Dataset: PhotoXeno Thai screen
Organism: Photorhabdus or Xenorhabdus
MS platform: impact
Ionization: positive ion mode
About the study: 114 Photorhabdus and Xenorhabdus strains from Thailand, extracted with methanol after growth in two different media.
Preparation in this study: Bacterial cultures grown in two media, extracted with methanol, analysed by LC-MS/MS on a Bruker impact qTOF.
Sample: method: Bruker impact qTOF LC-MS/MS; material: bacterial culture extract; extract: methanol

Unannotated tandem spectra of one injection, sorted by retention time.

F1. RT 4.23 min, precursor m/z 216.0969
strong (>30%): 115.054 128.061 129.069 142.066 143.085 170.096
medium (5-30%): 95.084 103.053 116.057 144.084 153.069 154.066 155.064 168.080 169.088 187.085 213.140 216.100

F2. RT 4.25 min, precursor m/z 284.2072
strong (>30%): 213.138
medium (5-30%): 96.079 103.052 108.079 120.079 124.075 130.065 135.091 149.105 170.096 191.085 192.091 194.117 211.123 214.141 220.088 240.138 267.185

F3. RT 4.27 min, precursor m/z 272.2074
strong (>30%): 156.080 164.107 184.112 210.128
medium (5-30%): 108.080 129.069 135.091 150.091 163.123 166.123 185.115 193.134 201.139 211.127 212.108 212.128 238.159 253.137

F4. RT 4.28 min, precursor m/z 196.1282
strong (>30%): 106.064 108.080 120.080 121.087 122.096 134.096 135.103 149.083 150.091 150.127 164.107 178.122
medium (5-30%): 105.069 107.072 107.084 136.111 140.070 193.133

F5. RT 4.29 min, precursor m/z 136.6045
strong (>30%): 128.061 129.068
medium (5-30%): 103.054 104.049 105.044 107.072 110.060 114.081 115.055 116.059 118.064 127.055 130.071
weak (<5%): 99.060 102.045 106.065 111.067 117.055

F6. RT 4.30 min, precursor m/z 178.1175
strong (>30%): 95.059 103.053 115.053 117.058 118.064 120.080 130.065 134.096 135.091 136.099
medium (5-30%): 101.058 105.043 108.080 121.073 122.095 128.061 129.069 131.068

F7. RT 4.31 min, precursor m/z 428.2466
strong (>30%): 110.096 112.086 129.102 193.134 274.156 428.245
medium (5-30%): 120.080 128.069 142.050 174.089 215.138 238.134 263.155 275.157 300.136 312.190 383.232 426.179

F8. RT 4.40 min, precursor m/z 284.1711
strong (>30%): 186.091
medium (5-30%): 105.069 117.068 120.080 129.068 130.065 134.096 136.076 144.045 158.061 191.086 192.094 212.108 220.089 222.104 225.139 242.130 253.135

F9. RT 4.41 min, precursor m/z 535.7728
strong (>30%): 133.060 246.144 250.158 372.241 469.750
medium (5-30%): 129.102 185.094 259.142 274.153 277.138 301.118 430.248 440.220 440.721 459.208 532.295 533.262 534.204

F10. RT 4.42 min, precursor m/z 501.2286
strong (>30%): 112.085 120.079 129.103 145.048 180.099 215.140 245.111 246.135 248.125 249.126 373.212 374.219 427.209 453.265 454.288 498.231 498.258 498.336

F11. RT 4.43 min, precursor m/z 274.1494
strong (>30%): 98.059 108.080 115.054 117.069 128.061 129.069 130.067 141.070 154.122 160.112 164.107 193.133 215.107
medium (5-30%): 143.085 146.094 150.091 187.112 214.144

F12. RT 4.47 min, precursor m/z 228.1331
strong (>30%): 103.053 110.059 115.054 117.069 121.028 128.062 129.069 134.096 138.054 156.081
medium (5-30%): 108.080 137.106 141.069 144.080 145.065 146.095 172.076 200.143

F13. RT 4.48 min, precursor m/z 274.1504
strong (>30%): 128.081 154.122 164.106 166.122 193.134 214.144
medium (5-30%): 98.059 108.080 110.059 111.054 112.075 117.069 129.070 150.090 155.125 176.108 212.128 215.039

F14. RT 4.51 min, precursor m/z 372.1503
strong (>30%): 112.086
medium (5-30%): 96.079 100.075 105.033 110.069 114.090 120.080 128.070 129.102 177.101 200.106 211.086 237.066 244.119 248.128 279.146 307.144 352.201

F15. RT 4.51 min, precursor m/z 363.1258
strong (>30%): 105.032 229.072 363.130
medium (5-30%): 104.048 110.070 120.080 129.069 186.066 186.127 187.050 198.066 200.106 212.046 230.076 241.072 320.123 345.121 361.179

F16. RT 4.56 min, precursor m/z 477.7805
strong (>30%): 133.085 177.112 185.165 213.160 250.087 459.280 477.784
medium (5-30%): 116.070 200.108 202.083 221.139 236.144 251.090 386.259 430.243 434.253 460.283 476.254

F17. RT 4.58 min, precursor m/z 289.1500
strong (>30%): 134.096 204.113
medium (5-30%): 112.050 113.058 115.053 117.069 129.069 135.099 176.118 181.085 186.128 199.095 272.139 285.160
weak (<5%): 112.061 156.080 225.138 286.163

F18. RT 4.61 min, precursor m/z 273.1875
strong (>30%): 98.059 110.059 120.080 129.069 130.066 131.051 131.084 138.090 146.096 150.090 164.107 166.122 192.102 210.112 212.106 212.128 226.122 254.118

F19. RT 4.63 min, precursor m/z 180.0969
strong (>30%): 108.080 109.087 162.091
medium (5-30%): 106.064 110.059 110.095 124.075 134.060 134.096 138.091 152.070 152.107 163.095
weak (<5%): 95.048 137.083

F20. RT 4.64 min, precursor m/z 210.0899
strong (>30%): 109.075 122.083 165.139
medium (5-30%): 107.059 121.076 123.089 135.091 150.091 151.122 152.130 162.091 166.142
weak (<5%): 130.065

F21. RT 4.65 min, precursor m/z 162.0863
strong (>30%): 95.058 103.053 105.044 105.070 106.065 110.095 115.054 117.056 117.069 118.064 119.071 120.079 122.082 128.061 129.068 132.079 134.059 134.095

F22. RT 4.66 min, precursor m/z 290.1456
strong (>30%): 108.080 130.085 134.096 154.086 204.114 249.139 290.150
medium (5-30%): 107.048 113.058 117.069 120.081 126.091 129.069 181.085 196.112 208.098 239.156 272.139

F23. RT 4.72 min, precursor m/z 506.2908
strong (>30%): 129.102 133.085 157.097 428.251 506.295
medium (5-30%): 147.113 158.101 171.113 177.113 242.185 270.181 286.140 317.219 327.203 428.752 429.253 503.305
weak (<5%): 311.171

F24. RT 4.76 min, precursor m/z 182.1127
strong (>30%): 108.080 124.075 164.107
medium (5-30%): 96.044 96.079 105.044 105.070 109.088 115.054 117.057 121.088 125.079 128.061 136.112 149.082 162.092 165.091 180.101

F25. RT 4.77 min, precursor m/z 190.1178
strong (>30%): 148.075
medium (5-30%): 103.053 106.028 116.049 118.065 120.080 121.076 135.091 137.106 149.079 149.107 150.114 163.086
weak (<5%): 109.076 115.053 129.069 136.098 164.107

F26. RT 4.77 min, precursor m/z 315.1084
strong (>30%): 108.080 132.080 154.086 212.109 271.123 315.113
medium (5-30%): 105.035 120.080 128.069 133.087 136.075 156.080 180.085 184.112 232.121 255.149 258.124 272.125

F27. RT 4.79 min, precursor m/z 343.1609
strong (>30%): 128.070 229.155 239.121 343.166
medium (5-30%): 100.074 120.080 144.044 150.090 154.065 178.109 197.071 230.157 240.123 267.185 281.165 295.181 330.161 340.112

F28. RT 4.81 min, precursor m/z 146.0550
strong (>30%): 117.057 118.064
medium (5-30%): 103.053 119.067

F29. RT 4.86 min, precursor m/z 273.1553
strong (>30%): 117.069 120.080 129.069 144.081 146.095 213.138 255.149 271.181
medium (5-30%): 95.023 98.059 105.032 108.080 128.062 130.068 131.084 212.111 227.155 232.133

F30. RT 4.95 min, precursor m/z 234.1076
strong (>30%): 107.048 110.059 112.075 121.028
medium (5-30%): 103.053 115.054 117.068 128.062 129.071 130.065 134.018 138.055 141.070 144.044 147.025 157.067 174.038 186.091

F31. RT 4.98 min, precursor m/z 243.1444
strong (>30%): 105.069 117.069 125.071 129.069 134.096 156.080 174.091 182.096 184.112 198.127 200.107 225.139 226.123 228.133
medium (5-30%): 98.096 115.054 128.061 154.110

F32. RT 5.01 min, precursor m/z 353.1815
strong (>30%): 309.196
medium (5-30%): 105.033 105.069 120.080 140.070 170.097 182.118 186.128 191.118 223.135 224.142 226.123 236.143 250.159 310.199 311.140 334.193 353.185

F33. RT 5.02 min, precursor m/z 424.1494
strong (>30%): 140.053 166.069 318.164 362.153
medium (5-30%): 112.075 167.071 198.092 203.118 209.123 219.095 226.126 316.148 319.166 363.156
weak (<5%): 100.075 162.091 168.065 185.108

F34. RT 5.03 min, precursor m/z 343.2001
strong (>30%): 239.121
medium (5-30%): 149.107 178.110 240.124
weak (<5%): 126.091 163.123 177.103 191.118 210.119 241.118

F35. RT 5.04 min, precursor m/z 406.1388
strong (>30%): 105.069 120.080 128.070 129.069 130.050 146.096 166.097 176.093 184.112 186.127 188.082 196.108 363.207
medium (5-30%): 130.065 158.082 223.135 276.160 345.182

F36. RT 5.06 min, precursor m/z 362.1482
strong (>30%): 180.081 182.096 252.138 276.138 319.181
medium (5-30%): 105.032 120.080 131.048 155.084 173.096 181.089 183.099 208.112 228.138 240.139 253.141 297.159 320.184

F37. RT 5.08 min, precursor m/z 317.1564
strong (>30%): 112.086 128.081 129.069 214.123
medium (5-30%): 108.080 111.054 117.069 146.096 154.086 162.092 215.125 229.079 256.145
weak (<5%): 110.059 134.095 201.048 202.068 230.083

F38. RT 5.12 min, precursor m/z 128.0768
strong (>30%): 100.074 102.047 103.054 115.052 116.064 126.045
medium (5-30%): 105.043 107.060 114.047

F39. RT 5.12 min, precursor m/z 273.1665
strong (>30%): 99.091 129.069 149.107 150.115 271.181
medium (5-30%): 109.075 117.070 120.080 131.085 135.080 146.096 151.121 156.102 163.123 225.139 227.153 232.133 243.149

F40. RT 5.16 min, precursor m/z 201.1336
strong (>30%): 156.080
medium (5-30%): 128.061 129.069 143.072 157.084 168.081 169.088 184.112
weak (<5%): 115.053 155.060 185.115

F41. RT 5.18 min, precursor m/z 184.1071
strong (>30%): 156.080
medium (5-30%): 95.084 96.080 103.053 104.048 115.054 124.076 128.062 129.069 138.128 141.070 143.072 144.082 155.060 157.083 166.123 168.081 169.088

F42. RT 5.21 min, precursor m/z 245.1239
strong (>30%): 156.080 184.112
medium (5-30%): 115.053 117.069 128.061 129.069 134.096 143.073 157.084 169.088 185.115 201.138 241.170
weak (<5%): 111.054 167.085 168.081 199.123

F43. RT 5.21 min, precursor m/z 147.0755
strong (>30%): 115.053 117.057 128.061 129.069 143.072 144.080
medium (5-30%): 102.045 103.053 104.059 105.044 116.057 118.064 126.046 127.053 130.072 131.049 142.065 145.064

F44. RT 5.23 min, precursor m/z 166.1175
strong (>30%): 115.053 117.057 117.068 143.072 144.080 145.083
medium (5-30%): 103.052 116.058 118.062 127.053 128.057 130.065 131.069 142.066 155.060 156.064
weak (<5%): 152.061

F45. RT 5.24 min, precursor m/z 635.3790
strong (>30%): 133.086 159.091 287.157
medium (5-30%): 102.053 114.089 120.080 129.102 132.081 177.113 191.117 191.155 196.109 229.155 288.161 289.156 291.174 329.186 331.147

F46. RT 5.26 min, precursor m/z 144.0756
strong (>30%): 115.053 117.057
medium (5-30%): 102.045 103.053 116.054 118.066 126.046 127.053 128.060 129.069 131.048 142.066
weak (<5%): 101.037 129.051 130.068

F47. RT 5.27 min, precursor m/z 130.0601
strong (>30%): 102.045 103.053 105.043
medium (5-30%): 95.050 103.081 104.055 106.064 115.055 116.050 120.057 126.046 127.056 128.049 128.062
weak (<5%): 116.065

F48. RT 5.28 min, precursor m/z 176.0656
strong (>30%): 130.065
medium (5-30%): 103.053 131.068

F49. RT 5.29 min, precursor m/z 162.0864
strong (>30%): 115.053 117.057 117.068 143.072 144.080
medium (5-30%): 103.053 116.059 127.054 128.050 130.064 142.064 145.084 155.060
weak (<5%): 118.065

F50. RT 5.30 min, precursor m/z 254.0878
strong (>30%): 108.055 225.139
medium (5-30%): 96.043 110.059 113.059 115.055 117.069 128.069 130.065 148.111 152.107 166.122 181.076 183.092 194.117 208.086 210.103 226.142

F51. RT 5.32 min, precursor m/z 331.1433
strong (>30%): 101.059 134.096 196.111 204.112 239.154 254.091 256.143 274.155 287.160 298.165
medium (5-30%): 117.069 129.069 154.086 220.120 275.160 291.149 300.135 309.161

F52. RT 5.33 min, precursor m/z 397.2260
strong (>30%): 99.043 105.033 111.043 120.080 128.070 129.070 130.065 133.085 134.094 150.092 186.128 200.105 215.118 226.124 235.144 238.136 239.118 397.228

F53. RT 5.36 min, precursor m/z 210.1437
strong (>30%): 150.091
medium (5-30%): 98.095 108.044 122.059 136.075 151.094 192.138
weak (<5%): 109.051 122.096

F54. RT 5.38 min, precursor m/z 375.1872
strong (>30%): 126.091 174.095 317.140
medium (5-30%): 98.059 105.033 105.069 127.094 131.052 133.085 144.079 171.092 218.118 226.123 256.080 285.106 309.196 335.151 375.192

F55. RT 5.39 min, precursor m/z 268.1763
strong (>30%): 199.123 225.139
medium (5-30%): 144.080 149.107 155.154 168.080 170.097 171.092 182.095 197.107 200.127 208.112 222.127 226.143 239.154 240.158 250.159 251.156

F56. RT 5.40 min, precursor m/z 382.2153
strong (>30%): 133.085 144.077 177.112 317.140 335.151
medium (5-30%): 121.027 122.064 166.090 179.119 188.104 210.118 216.103 230.119 249.088 255.078 318.143 336.153 369.145

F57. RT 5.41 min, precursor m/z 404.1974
strong (>30%): 128.070 133.086 204.150 276.160 302.126 404.200
medium (5-30%): 99.043 100.050 111.043 122.063 144.078 177.112 222.159 230.119 230.154 277.162 284.116 319.181

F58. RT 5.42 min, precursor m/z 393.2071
strong (>30%): 120.080 128.070 133.084 149.023 196.107 196.135 202.123 216.104 233.164 235.145 252.163 261.158 269.202 349.226 376.170 390.130 390.200 391.191

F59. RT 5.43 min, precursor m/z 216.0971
strong (>30%): 105.033
medium (5-30%): 106.036 110.059 115.053 128.061 129.069 138.055 141.070 143.085 153.070 155.085 157.065 159.081 171.081 199.076 213.139
weak (<5%): 155.060 200.079

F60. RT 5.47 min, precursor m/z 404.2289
strong (>30%): 133.086 144.077
medium (5-30%): 99.043 111.043 122.064 128.071 131.069 134.090 146.096 155.069 166.092 175.097 177.113 188.104 192.111 210.117 241.138 402.227
